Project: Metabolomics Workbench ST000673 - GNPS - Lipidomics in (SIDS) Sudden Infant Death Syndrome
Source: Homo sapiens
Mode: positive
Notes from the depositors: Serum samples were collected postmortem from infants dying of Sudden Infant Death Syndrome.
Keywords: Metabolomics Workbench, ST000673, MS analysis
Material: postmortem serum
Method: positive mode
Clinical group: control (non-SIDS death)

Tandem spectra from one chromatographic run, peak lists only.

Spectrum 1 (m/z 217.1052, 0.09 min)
217.1039	1000
98.9765	220
158.0123	177
200.1360	129
115.9613	74
88.0788	48
180.9781	46
173.0796	45
55.0548	34
114.9153	24
182.1306	15
175.1418	15

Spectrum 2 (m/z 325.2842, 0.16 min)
325.2838	1000
208.1685	280
308.2551	133
180.1738	117
88.1131	83
226.1776	55
283.1753	39
223.1084	31
242.9539	23
100.1134	22
139.0127	21
84.0839	18
156.0701	17
224.1069	17
127.0849	16
238.1548	16
83.0876	16
181.1549	15

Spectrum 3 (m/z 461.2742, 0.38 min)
379.1247	1000
363.1542	897
425.0301	543
426.2538	476
362.9020	396
351.0989	395
257.1769	391
166.9508	367
444.2675	277
281.0435	263
136.9407	260
264.9295	236
234.9185	234
265.0551	233
297.1118	214
379.0871	212
363.1237	194
362.9822	184

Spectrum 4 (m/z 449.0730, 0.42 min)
351.0964	1000
449.0727	322
414.2536	26
432.2700	15
136.9401	11
351.1405	10

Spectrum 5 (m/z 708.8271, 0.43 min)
610.8471	1000
512.8719	831
708.8256	748
332.8931	646
316.9198	568
234.9162	545
414.8945	415
136.9393	205
528.8461	155
218.9418	144
430.8697	71
611.3391	33
626.8293	29
414.9789	28
611.0269	25
608.9161	22
528.9089	21
425.1375	21

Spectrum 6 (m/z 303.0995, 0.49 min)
285.2057	1000
199.1319	202
138.9391	117
135.1179	112
286.1723	110
136.9401	110
220.9398	99
268.1629	97
153.1276	90
268.2015	53
267.1981	49
69.0729	48
258.9371	46
181.1212	44
93.0727	30
221.0102	29
285.1670	28
250.1865	27

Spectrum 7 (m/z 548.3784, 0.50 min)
513.3386	1000
427.2676	324
531.3493	324
257.1743	315
548.3753	211
343.2469	174
171.1016	106
239.1640	38
125.0968	29
221.1530	25
409.2565	23
275.1844	19
153.0906	14

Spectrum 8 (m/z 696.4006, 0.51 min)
696.3994	1000
454.1684	141
426.1371	123
425.1345	108
453.1618	103
592.2883	25
409.1605	22
438.1959	22
437.2085	15
399.2116	15
598.3071	12
384.2401	11
427.1371	11
336.2013	11
335.1639	9
383.2218	9
310.1932	8
177.1086	8

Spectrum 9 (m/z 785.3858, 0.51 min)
425.1339	1000
453.1651	730
399.2121	302
785.3827	183
371.1807	37

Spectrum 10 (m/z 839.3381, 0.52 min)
453.1639	1000
425.1338	377
839.3338	123

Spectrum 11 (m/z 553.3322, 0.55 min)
553.3301	1000
455.1675	156
453.1645	124
491.1263	22
139.1244	15
454.1730	11
535.3250	7
493.1336	7
551.5221	6

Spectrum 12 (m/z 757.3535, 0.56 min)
425.1349	1000
453.1659	448
371.1825	150
342.2623	84
343.2675	55
455.1659	43
399.2127	28
437.1949	15
177.1162	14
416.2254	13
343.1568	12
454.1662	11
342.2177	10
133.0852	10

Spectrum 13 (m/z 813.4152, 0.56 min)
453.1647	1000
813.4162	115
399.2134	114

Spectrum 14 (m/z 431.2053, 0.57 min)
133.0645	1000
297.1309	741
414.1936	325
279.1226	202
415.2148	126
119.0865	115
414.3076	101
329.1573	82
413.3069	72
135.0828	69
120.0899	58
396.1739	54
395.2794	54
313.1256	52
414.2346	46
151.0704	44
105.0708	44
415.2003	41

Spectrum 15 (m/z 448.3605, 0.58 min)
297.1320	1000
133.0649	822
431.2047	537
448.3615	468
88.1138	292
279.1214	157
431.2995	135
413.2891	101
413.2553	66
257.1739	62
243.1916	37
413.2009	33
151.0749	33
171.0996	32
139.1098	27
395.2920	27
147.0657	27
431.2697	26

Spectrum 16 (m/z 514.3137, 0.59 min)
514.3151	1000
100.1132	158
415.2100	149
119.0861	85
497.3661	19
281.1381	19
135.0797	18
83.0867	14
512.6725	11
454.1633	8
479.3024	7
428.2714	7
203.1633	6

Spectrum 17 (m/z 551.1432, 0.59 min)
453.1663	1000
516.3464	89
551.1418	76
534.3688	20
542.8834	19
137.0704	17
515.3388	13
491.1201	11
534.3467	10

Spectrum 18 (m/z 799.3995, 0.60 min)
453.1649	1000
384.2428	392
383.2401	329
385.2437	211
438.1949	132
437.1929	101
799.4029	98
439.1971	91
385.1973	49
455.1642	19
454.1596	10

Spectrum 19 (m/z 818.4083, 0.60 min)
415.2103	1000
432.2370	500
818.4069	305
387.1794	261
404.2054	147
119.0856	109
281.1378	58
135.0806	27
267.1207	19
397.2008	17
295.1158	16
105.0696	16
456.1701	11

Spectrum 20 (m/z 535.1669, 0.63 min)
453.1652	1000
535.1659	105
500.3296	88
437.1865	45
518.3359	27
475.1456	17
414.2593	14

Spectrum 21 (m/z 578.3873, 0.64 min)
543.3497	1000
578.3872	348
485.3087	217
315.2157	141
287.1842	86
229.1419	65
171.1006	44
457.2783	37
257.1740	31
427.2688	28
399.2358	26
561.3671	26
211.1314	16
467.3013	13
297.2057	13
125.0957	13

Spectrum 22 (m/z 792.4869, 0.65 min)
415.2101	1000
432.2369	654
361.2571	135
343.2469	109
119.0859	102
281.1386	53
378.2839	41
135.0801	25
757.4679	15
257.1748	14
295.1161	13
397.2026	11
775.5407	10
739.4622	10

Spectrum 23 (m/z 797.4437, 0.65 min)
383.2392	1000
437.1915	294
797.4448	206
453.1630	24

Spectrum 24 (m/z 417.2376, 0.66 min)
119.0856	1000
120.0891	639
121.0924	188
135.0799	99
136.0830	58
107.0870	27
137.0867	26
91.0549	24
118.0739	23
133.0641	23
134.0686	22
117.0680	21
283.1400	19
281.1388	17
282.1437	16
108.0906	15
92.0591	14
297.1245	13

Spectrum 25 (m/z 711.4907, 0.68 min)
453.1637	1000
711.4945	847
437.1911	807
454.1633	41
455.1733	39
297.1630	36
651.3183	32
703.4783	25
438.1956	24
159.1367	21
613.3224	21
439.2032	20
177.1121	19
416.2018	19
702.9826	19
131.1094	19
205.1347	19
613.3375	18

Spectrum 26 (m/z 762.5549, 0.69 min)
762.5493	1000
727.4578	141
745.5200	26
745.4689	22
471.2919	19
159.1371	14
641.3845	14
203.1635	13
415.2100	12
513.3416	10
669.4206	9
145.1212	8
257.1729	8
557.3614	7
189.1454	6
485.3090	6
427.2632	6
432.2323	6

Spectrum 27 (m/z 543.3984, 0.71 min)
543.3923	1000
437.1902	488
485.3087	462
129.1016	356
534.8857	226
229.1424	178
171.1012	176
457.2826	157
427.2673	156
399.2396	142
525.3467	118
129.1374	103
257.1750	97
125.0931	89
269.1755	84
409.2609	82
526.3752	67
83.0901	67

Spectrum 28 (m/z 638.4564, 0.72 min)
638.4539	1000
629.9468	75
361.2708	49
453.1697	34
415.2061	31
224.1740	28
133.0856	26
438.1844	26
159.1344	26
145.1206	24
189.1481	21
224.1379	21
175.1349	20
59.0505	19
630.4453	19
203.1645	18
205.1404	17
103.0750	16

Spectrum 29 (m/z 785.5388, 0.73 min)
785.5331	1000
370.2939	163
371.2964	130
453.1674	97
371.1839	46
455.1608	15
437.1907	13
177.1113	12
203.1623	10
783.0765	10
777.0203	10
370.2251	9
354.2642	8
133.0835	8
145.1190	7
425.1458	6
235.1509	6
115.1087	6

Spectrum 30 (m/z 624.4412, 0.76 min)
624.4375	1000
615.9305	87
589.3878	50
437.1922	27
133.0876	25
203.1655	24
89.0612	24
159.1358	23
177.1134	23
210.1552	21
438.2033	21
191.1263	20
189.1494	20
453.1753	20
553.4259	18
607.3844	18
293.1933	16
217.1806	15
